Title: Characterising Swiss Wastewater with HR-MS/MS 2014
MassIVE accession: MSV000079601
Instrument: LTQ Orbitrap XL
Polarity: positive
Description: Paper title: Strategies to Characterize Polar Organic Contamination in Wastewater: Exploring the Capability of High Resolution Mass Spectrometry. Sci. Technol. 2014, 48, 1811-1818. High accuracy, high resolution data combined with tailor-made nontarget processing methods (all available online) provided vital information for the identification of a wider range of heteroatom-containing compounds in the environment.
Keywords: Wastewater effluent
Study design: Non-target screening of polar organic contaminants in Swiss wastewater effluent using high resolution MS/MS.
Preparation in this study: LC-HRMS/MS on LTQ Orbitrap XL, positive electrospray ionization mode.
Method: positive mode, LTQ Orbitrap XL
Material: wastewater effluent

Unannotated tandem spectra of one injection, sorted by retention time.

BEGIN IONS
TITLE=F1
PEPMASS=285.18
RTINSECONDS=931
98.996 6
135.072 4
149.026 7
173.065 4
185.075 3
186.859 26
189.006 2
208.931 4
211.038 8
212.943 4
222.878 100
224.960 17
227.107 4
229.011 7
239.049 17
241.056 11
242.944 5
249.045 23
253.090 23
257.046 12
266.990 74
268.105 4
END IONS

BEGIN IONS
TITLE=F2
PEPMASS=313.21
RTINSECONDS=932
148.864 7
190.952 5
196.943 4
201.199 4
205.077 13
225.002 10
239.154 6
247.189 4
249.021 6
250.117 5
251.033 4
253.216 5
255.143 5
257.021 7
266.996 14
269.135 8
271.103 7
277.068 12
281.111 21
284.966 4
295.086 100
296.080 35
END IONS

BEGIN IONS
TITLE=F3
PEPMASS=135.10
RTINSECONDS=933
89.885 4
93.074 9
102.867 100
106.897 14
END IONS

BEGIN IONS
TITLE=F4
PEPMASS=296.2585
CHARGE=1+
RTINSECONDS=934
175.170 5
189.884 2
212.954 4
223.024 2
225.100 3
235.928 2
238.059 3
245.142 9
251.083 2
251.974 19
252.918 5
262.134 6
262.768 9
263.322 14
266.064 6
279.172 5
280.002 45
281.114 100
END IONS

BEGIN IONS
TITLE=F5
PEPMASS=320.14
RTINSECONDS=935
143.115 5
184.157 5
203.945 5
208.106 12
218.130 7
226.207 7
230.117 5
234.909 6
243.162 7
244.176 5
245.295 5
258.028 4
270.088 8
272.991 5
274.117 12
275.294 11
284.265 7
285.200 7
290.075 5
292.133 10
302.123 100
303.061 30
END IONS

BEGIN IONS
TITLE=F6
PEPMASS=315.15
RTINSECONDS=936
114.967 4
153.967 32
160.999 13
169.974 70
175.015 11
187.155 9
199.043 7
200.995 6
230.836 5
245.035 10
251.154 12
252.842 4
255.055 12
259.104 5
269.087 52
273.100 8
279.133 12
280.139 7
283.119 23
287.025 9
297.072 100
298.060 9
END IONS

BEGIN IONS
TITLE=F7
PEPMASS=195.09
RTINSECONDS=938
106.989 3
108.921 3
110.848 3
120.989 2
124.957 3
126.934 5
132.121 2
132.950 16
134.966 20
136.085 2
136.901 6
138.021 68
138.966 5
144.959 3
148.881 19
151.055 4
153.972 4
159.006 7
164.989 4
166.939 14
176.983 100
177.949 8
END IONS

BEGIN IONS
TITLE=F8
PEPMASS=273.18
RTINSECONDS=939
120.996 2
130.953 3
146.983 3
148.987 5
170.904 2
172.950 3
174.952 3
179.029 2
185.091 5
190.969 2
198.974 17
203.071 4
215.064 3
217.081 5
227.037 14
229.067 5
231.109 3
236.862 3
240.951 43
245.083 7
255.022 100
255.873 3
END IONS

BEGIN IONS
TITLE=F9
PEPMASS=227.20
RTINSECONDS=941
94.936 3
110.988 3
132.982 3
135.083 6
143.130 3
144.974 5
149.100 3
152.959 3
157.013 6
158.839 28
162.956 3
167.050 6
169.938 84
171.031 26
177.123 3
180.996 14
183.907 6
184.996 19
190.964 8
195.019 26
196.050 80
209.018 100
END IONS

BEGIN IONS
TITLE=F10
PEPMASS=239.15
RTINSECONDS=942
77.964 6
88.996 12
90.962 11
132.897 76
137.001 8
161.022 7
162.807 8
165.066 6
177.085 10
179.021 12
180.066 6
180.823 8
181.967 27
183.086 25
193.038 14
195.001 21
196.940 20
203.136 11
206.938 30
211.094 18
221.059 100
222.040 6
END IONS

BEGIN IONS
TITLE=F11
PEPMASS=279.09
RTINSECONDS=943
148.827 62
200.925 54
203.926 2
204.790 100
219.046 4
223.129 7
233.053 5
235.125 2
246.835 34
249.131 3
251.055 3
261.057 19
END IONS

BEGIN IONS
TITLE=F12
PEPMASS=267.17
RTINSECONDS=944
98.930 16
132.936 18
154.931 17
168.877 7
181.072 12
181.981 6
183.183 7
188.034 8
189.033 8
189.893 11
192.983 11
208.099 7
209.019 9
211.027 83
220.862 12
222.997 7
224.924 31
231.064 22
234.980 29
239.100 15
249.007 100
250.055 20
END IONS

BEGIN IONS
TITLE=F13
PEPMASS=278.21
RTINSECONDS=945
133.909 4
161.084 6
162.126 2
162.995 4
186.048 3
191.166 5
200.979 100
209.991 31
215.091 5
218.827 6
220.033 14
222.081 3
235.012 5
236.076 14
242.207 4
245.059 2
245.983 6
247.870 2
260.029 56
261.235 31
263.074 4
END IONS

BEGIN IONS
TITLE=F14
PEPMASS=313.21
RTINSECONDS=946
144.938 6
148.929 16
182.861 6
204.765 26
207.009 5
213.185 5
220.840 4
223.054 5
239.044 6
245.168 4
253.088 14
255.246 4
257.086 6
262.841 8
266.991 15
268.978 3
270.969 13
277.019 8
281.010 31
294.977 100
296.005 16
298.798 4
END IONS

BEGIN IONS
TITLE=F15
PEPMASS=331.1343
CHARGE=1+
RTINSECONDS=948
157.862 8
159.201 8
164.192 8
173.005 8
205.081 9
219.012 19
240.207 11
248.797 7
254.864 9
272.244 22
273.913 10
277.046 9
279.123 9
281.137 19
286.118 85
287.260 18
290.200 8
293.872 10
296.967 41
299.930 57
314.029 100
315.141 91
END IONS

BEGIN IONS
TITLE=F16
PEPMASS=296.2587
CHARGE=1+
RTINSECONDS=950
152.945 2
158.108 3
179.087 3
206.954 4
210.254 3
211.028 4
213.166 3
239.971 2
245.156 7
251.952 11
255.937 2
262.976 26
266.054 3
280.106 51
280.997 100
281.918 4
END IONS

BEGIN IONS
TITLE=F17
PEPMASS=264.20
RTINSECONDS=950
136.042 3
177.000 4
183.005 4
184.135 3
190.840 14
193.110 3
199.862 7
202.927 5
205.926 3
207.768 4
219.011 15
219.933 4
221.925 12
228.264 4
229.068 12
231.861 28
246.135 57
247.025 100
249.028 4
250.121 3
END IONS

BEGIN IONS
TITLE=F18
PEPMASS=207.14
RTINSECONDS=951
71.954 7
73.008 15
88.910 27
95.046 5
100.921 9
116.970 15
119.103 4
124.902 6
128.943 7
130.931 52
132.920 50
145.048 32
147.135 5
149.052 8
150.892 100
160.876 10
162.961 4
165.075 11
174.883 35
188.964 80
189.789 8
191.998 8
END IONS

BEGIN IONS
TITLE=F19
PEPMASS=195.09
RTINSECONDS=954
69.031 3
88.990 34
97.011 5
99.093 3
106.965 6
110.962 4
118.923 3
120.895 4
124.872 3
131.009 3
133.093 27
134.949 17
137.176 2
137.909 70
138.872 6
149.007 18
153.067 4
166.195 2
167.028 11
176.944 100
177.807 8
END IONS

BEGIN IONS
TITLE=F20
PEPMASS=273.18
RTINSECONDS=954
144.952 4
147.105 4
148.929 7
159.112 4
166.929 3
173.090 4
173.959 3
184.961 5
198.988 11
201.021 2
203.124 5
204.885 8
211.080 2
212.967 7
217.161 4
227.138 27
229.057 6
230.972 7
241.039 30
243.062 3
245.007 9
255.034 100
END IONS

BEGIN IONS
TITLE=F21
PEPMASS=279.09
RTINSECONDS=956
148.850 61
174.938 4
200.914 47
204.823 100
206.995 2
222.941 9
233.120 4
243.146 3
246.934 32
250.815 3
261.014 15
END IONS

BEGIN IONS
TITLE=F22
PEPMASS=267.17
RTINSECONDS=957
98.942 17
134.992 4
154.881 18
181.900 5
190.053 7
192.913 6
195.046 4
196.021 4
196.973 7
206.981 11
208.990 6
211.025 46
216.904 4
221.191 15
224.894 13
231.058 10
232.011 5
234.909 15
239.100 7
249.064 100
250.099 20
250.922 4
END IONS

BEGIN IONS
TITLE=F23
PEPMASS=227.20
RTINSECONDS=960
94.977 2
100.074 5
135.155 4
138.982 5
143.123 5
145.000 3
157.037 28
163.070 7
167.154 3
169.970 85
170.912 55
177.039 3
181.130 8
183.050 4
183.921 13
185.006 44
190.950 10
194.924 36
195.952 76
198.933 6
208.960 100
209.994 8
END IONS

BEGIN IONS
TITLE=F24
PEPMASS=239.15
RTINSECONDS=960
77.922 9
89.010 9
90.871 18
132.927 42
151.112 8
163.081 7
164.976 8
169.047 6
175.009 10
179.010 6
181.053 9
182.119 31
183.034 25
193.027 9
195.030 27
197.129 29
202.979 18
207.015 35
209.924 6
211.075 12
220.989 100
222.010 6
END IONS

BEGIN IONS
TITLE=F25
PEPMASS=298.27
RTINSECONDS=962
97.016 4
110.899 9
157.037 5
165.092 3
170.889 4
179.021 5
189.032 4
199.022 4
211.043 9
221.268 5
225.232 6
241.011 3
242.070 3
244.222 4
245.068 28
251.885 18
253.246 4
263.108 46
266.115 12
280.067 66
281.042 100
282.104 7
END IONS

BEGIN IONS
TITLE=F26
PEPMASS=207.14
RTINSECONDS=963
71.901 13
72.876 33
88.896 41
106.867 4
117.039 8
123.016 10
128.984 18
130.940 38
133.005 64
137.046 6
144.871 40
146.975 13
148.994 9
150.975 96
161.007 15
163.031 7
164.960 22
171.054 14
174.992 30
179.026 14
188.902 100
189.957 8
END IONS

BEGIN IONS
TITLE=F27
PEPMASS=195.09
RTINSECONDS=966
80.953 2
88.873 17
95.026 6
96.969 7
106.925 7
116.956 3
120.946 6
121.883 2
124.983 5
133.011 34
135.079 10
137.045 2
137.923 65
138.981 4
149.076 25
151.021 18
153.043 10
158.930 5
165.018 2
166.979 7
176.950 100
180.010 2
END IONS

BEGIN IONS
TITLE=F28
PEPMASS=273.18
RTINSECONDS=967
94.976 5
148.977 3
157.046 4
159.091 5
163.024 3
164.031 3
167.048 10
172.910 3
177.121 4
189.115 4
199.122 3
203.079 3
204.807 8
213.170 7
214.932 6
217.227 9
227.021 23
229.001 10
236.898 4
241.113 9
244.989 5
255.039 100
END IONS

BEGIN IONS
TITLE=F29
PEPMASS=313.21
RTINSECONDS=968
90.890 8
145.020 12
149.017 12
159.070 8
183.996 7
185.106 10
198.901 6
204.946 42
206.964 11
225.014 17
238.888 12
252.993 6
255.167 8
256.961 13
267.128 12
270.044 8
270.912 16
276.951 19
281.082 43
283.200 10
295.057 100
296.156 17
END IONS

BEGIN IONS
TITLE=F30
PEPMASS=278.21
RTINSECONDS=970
94.007 4
171.863 3
186.948 2
200.902 100
209.888 16
214.210 5
218.988 7
219.897 18
222.079 3
235.020 5
235.889 9
245.931 9
249.137 4
250.220 4
260.065 15
261.119 7
END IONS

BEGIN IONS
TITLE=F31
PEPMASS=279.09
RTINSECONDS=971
148.923 59
175.120 3
200.930 60
204.796 100
209.114 3
222.947 6
232.944 3
243.072 4
246.942 34
260.978 15
END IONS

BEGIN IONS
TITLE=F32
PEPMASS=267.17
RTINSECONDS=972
115.954 4
154.984 18
160.944 5
181.050 8
181.920 6
190.018 7
191.143 9
192.995 4
198.933 4
205.077 5
206.792 8
209.262 4
210.951 45
221.024 19
223.255 9
225.027 14
231.137 18
234.948 17
237.199 6
239.146 7
249.046 100
249.939 4
END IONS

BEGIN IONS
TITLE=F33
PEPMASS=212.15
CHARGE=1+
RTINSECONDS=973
80.880 7
81.933 7
94.965 3
122.110 12
125.849 40
134.058 13
142.047 4
152.066 14
153.912 8
156.075 23
163.071 18
163.956 5
166.030 32
166.925 9
167.819 5
169.926 68
175.921 16
181.038 4
182.080 10
184.120 23
193.986 100
195.081 88
END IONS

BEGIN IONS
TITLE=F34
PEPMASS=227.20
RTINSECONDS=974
90.926 5
119.064 4
128.939 4
135.061 5
138.873 4
143.116 4
145.033 8
157.063 21
158.917 44
169.075 4
169.940 64
170.909 45
177.055 5
179.177 4
180.908 6
184.018 9
185.070 36
191.005 8
195.071 33
195.896 77
198.979 13
209.052 100
END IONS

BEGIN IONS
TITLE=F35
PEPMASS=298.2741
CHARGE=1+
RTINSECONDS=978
110.892 3
124.967 3
130.978 3
139.036 3
167.042 2
171.099 3
179.081 4
193.199 3
197.029 4
211.052 4
227.949 3
245.137 13
252.117 11
253.098 3
254.046 2
263.058 39
266.024 8
280.033 100
281.055 86
282.117 3
END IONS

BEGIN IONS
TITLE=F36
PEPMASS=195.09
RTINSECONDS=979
80.941 2
88.893 17
96.925 3
98.935 2
107.092 2
119.071 4
132.956 30
134.921 16
136.049 4
137.040 6
137.870 58
139.009 7
148.948 10
151.035 6
153.057 19
158.868 5
162.045 6
165.107 3
167.067 9
176.960 100
END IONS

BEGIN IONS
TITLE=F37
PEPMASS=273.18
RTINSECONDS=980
90.866 2
149.034 7
170.927 3
185.104 3
192.950 4
197.059 5
198.912 3
202.937 6
204.856 13
211.235 3
213.243 7
214.161 3
215.001 7
217.161 9
226.977 28
228.994 4
230.947 6
240.916 25
242.933 6
245.009 3
246.781 3
255.053 100
END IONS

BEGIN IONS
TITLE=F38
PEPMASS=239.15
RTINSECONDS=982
77.895 8
88.980 12
90.951 8
123.048 5
132.996 36
137.016 6
163.018 6
164.936 9
169.022 8
179.118 13
182.053 30
182.981 31
192.942 11
195.051 14
196.027 5
197.141 27
203.075 5
207.069 45
208.879 12
210.836 9
221.042 100
221.982 8
END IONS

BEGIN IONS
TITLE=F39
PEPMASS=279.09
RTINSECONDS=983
148.837 57
189.090 2
193.117 2
200.901 53
204.795 100
222.909 5
233.004 4
246.951 34
260.972 12
END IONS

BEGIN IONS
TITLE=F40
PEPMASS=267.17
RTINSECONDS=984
145.078 6
154.972 25
160.976 7
165.135 12
175.082 8
184.903 8
189.088 8
196.972 9
203.019 7
207.216 12
209.105 13
210.257 6
210.985 62
220.903 13
223.237 14
225.032 16
231.162 13
234.919 33
236.880 9
238.935 10
249.128 100
250.021 16
END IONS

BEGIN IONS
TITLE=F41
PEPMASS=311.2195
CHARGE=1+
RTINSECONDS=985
148.912 16
162.885 4
172.964 5
185.115 3
198.195 3
198.932 7
206.929 4
213.184 14
227.068 6
239.020 6
241.180 5
249.089 7
253.123 33
255.198 3
266.981 34
271.229 20
277.131 5
280.063 3
281.214 18
285.071 5
295.095 100
296.077 17
END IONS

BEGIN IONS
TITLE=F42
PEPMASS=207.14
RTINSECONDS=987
72.946 19
88.914 33
100.994 5
106.944 11
116.896 8
123.072 5
128.952 7
130.931 67
132.046 3
132.964 62
134.950 4
144.963 40
146.946 8
149.054 8
150.913 100
161.013 7
162.900 6
165.095 15
174.943 44
176.040 4
179.106 5
188.959 75
END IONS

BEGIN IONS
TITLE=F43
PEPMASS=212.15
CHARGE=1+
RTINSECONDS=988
68.951 3
82.986 5
94.091 5
97.117 3
99.041 2
119.009 9
125.948 34
131.117 3
133.951 7
138.019 5
139.036 4
153.055 11
154.029 3
161.958 2
163.049 17
166.908 6
169.984 75
179.904 31
184.058 12
185.122 3
193.969 100
194.953 59
END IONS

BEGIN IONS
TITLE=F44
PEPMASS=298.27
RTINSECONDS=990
164.938 2
179.121 3
193.080 2
194.919 2
210.992 3
218.924 2
244.009 2
245.018 15
248.264 4
252.014 11
256.163 6
261.896 3
263.118 39
266.008 14
280.008 100
281.146 40
283.059 2
END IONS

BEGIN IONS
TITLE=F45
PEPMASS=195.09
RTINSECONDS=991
88.946 16
99.115 2
106.879 5
109.877 2
120.924 6
132.895 15
134.949 15
136.942 5
137.971 56
148.962 14
151.058 8
153.011 7
158.865 6
162.812 100
164.826 4
166.906 13
176.935 69
177.865 4
179.895 2
END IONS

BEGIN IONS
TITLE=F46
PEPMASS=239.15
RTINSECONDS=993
72.022 6
77.955 5
88.930 22
90.895 9
123.104 8
132.930 40
150.978 7
156.860 8
159.050 8
162.865 6
169.033 9
170.809 5
177.074 15
181.980 30
183.012 29
191.898 4
192.859 22
195.139 28
197.037 22
203.114 11
207.041 29
221.023 100
END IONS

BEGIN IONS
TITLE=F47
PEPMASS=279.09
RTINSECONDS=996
148.864 61
200.920 68
204.194 4
204.821 100
223.011 7
232.927 3
242.969 2
246.979 42
261.124 16
END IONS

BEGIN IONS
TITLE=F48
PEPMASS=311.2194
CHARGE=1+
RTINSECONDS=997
144.900 4
148.962 13
169.049 5
187.000 5
192.823 6
198.940 8
207.043 10
216.994 17
223.108 5
225.074 20
251.063 6
253.260 9
255.039 4
266.955 40
269.239 4
271.086 37
272.161 4
277.224 8
281.026 42
284.906 6
295.025 100
295.872 19
END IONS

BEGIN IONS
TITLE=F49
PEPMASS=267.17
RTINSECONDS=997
109.060 5
117.079 7
122.994 5
145.118 6
177.036 8
179.074 9
182.104 6
184.938 7
189.897 10
192.991 7
197.080 6
203.075 6
207.097 8
210.873 49
220.908 13
225.104 13
231.079 9
235.007 22
237.111 5
239.082 10
249.103 100
249.885 6
END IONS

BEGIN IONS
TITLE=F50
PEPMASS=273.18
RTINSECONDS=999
147.059 2
149.029 8
157.005 3
173.154 3
187.989 2
188.980 2
199.019 7
204.821 12
213.078 3
214.847 8
217.114 3
227.104 10
231.181 2
236.933 7
241.065 18
245.200 7
252.871 2
255.164 100
END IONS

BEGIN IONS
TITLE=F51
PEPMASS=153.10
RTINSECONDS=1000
71.090 7
94.973 13
96.951 9
106.984 12
108.974 24
124.998 33
134.967 100
135.903 18
137.917 3
138.978 15
END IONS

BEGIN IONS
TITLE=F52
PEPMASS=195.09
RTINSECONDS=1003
88.994 21
96.922 5
106.916 4
116.891 6
123.020 4
126.922 4
130.958 3
132.998 20
135.043 8
136.982 4
137.917 53
148.867 17
151.016 8
152.985 13
154.146 3
158.986 8
162.119 4
162.851 100
167.089 7
176.950 56
177.790 5
180.038 4
END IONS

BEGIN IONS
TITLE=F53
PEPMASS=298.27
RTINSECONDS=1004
108.894 4
124.905 3
170.125 2
183.131 2
184.217 9
234.118 3
238.113 4
238.993 2
240.942 3
244.146 5
245.139 8
248.224 4
251.926 24
254.008 4
263.220 37
266.009 14
280.029 100
281.060 69
283.204 3
283.740 2
END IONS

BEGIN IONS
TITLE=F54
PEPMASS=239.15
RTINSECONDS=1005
77.931 5
88.879 13
90.942 12
121.010 6
132.909 25
138.903 6
147.074 5
148.952 9
151.137 5
177.001 5
181.041 6
182.142 25
182.898 14
187.107 8
191.086 9
193.070 9
195.149 30
197.079 21
202.943 11
207.109 36
209.136 7
221.052 100
END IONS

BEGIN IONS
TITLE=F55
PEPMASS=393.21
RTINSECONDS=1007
132.918 5
149.957 5
223.122 3
239.021 39
255.105 6
272.924 9
278.750 8
283.136 3
293.189 3
302.861 18
305.165 5
307.193 31
324.890 10
347.092 28
348.980 23
361.159 65
365.194 4
375.179 100
384.080 45
384.694 12
END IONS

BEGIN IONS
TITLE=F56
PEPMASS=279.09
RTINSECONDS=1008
148.860 63
175.045 4
192.980 2
200.915 74
203.987 3
204.789 100
223.046 6
233.133 5
247.016 33
261.067 15
END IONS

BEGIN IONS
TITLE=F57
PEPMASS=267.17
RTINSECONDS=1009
98.865 11
119.020 9
133.034 6
154.811 24
178.907 6
182.163 7
190.048 6
197.015 8
203.168 6
207.204 4
208.042 4
209.209 4
211.040 57
221.022 14
222.882 4
225.069 10
231.126 10
234.960 28
236.984 5
239.048 7
249.036 100
249.917 6
END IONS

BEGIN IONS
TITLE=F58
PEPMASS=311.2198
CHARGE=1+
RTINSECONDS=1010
91.048 10
144.999 11
148.902 20
150.929 8
184.064 7
199.071 9
204.882 38
206.902 16
237.999 7
238.834 7
253.129 33
255.155 18
267.160 41
270.733 14
271.267 25
277.214 9
280.997 43
285.128 7
293.983 6
295.002 100
296.018 9
297.923 7
END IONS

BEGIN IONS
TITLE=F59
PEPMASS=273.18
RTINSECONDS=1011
90.914 7
148.894 3
157.087 3
159.008 3
165.058 5
172.988 4
175.121 3
186.915 6
194.853 3
198.976 9
202.896 6
204.848 13
214.839 3
217.126 8
227.079 20
228.972 4
230.925 5
240.847 15
242.955 4
245.097 12
255.088 100
258.189 3
END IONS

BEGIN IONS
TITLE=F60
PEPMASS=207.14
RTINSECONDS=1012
71.963 8
72.988 16
89.006 37
101.005 6
129.025 7
130.865 54
132.992 56
136.999 3
144.915 33
147.029 16
149.029 12
151.037 100
160.927 14
161.964 4
162.957 9
165.021 10
170.994 2
174.902 31
179.118 9
188.968 93
190.054 12
192.010 5
END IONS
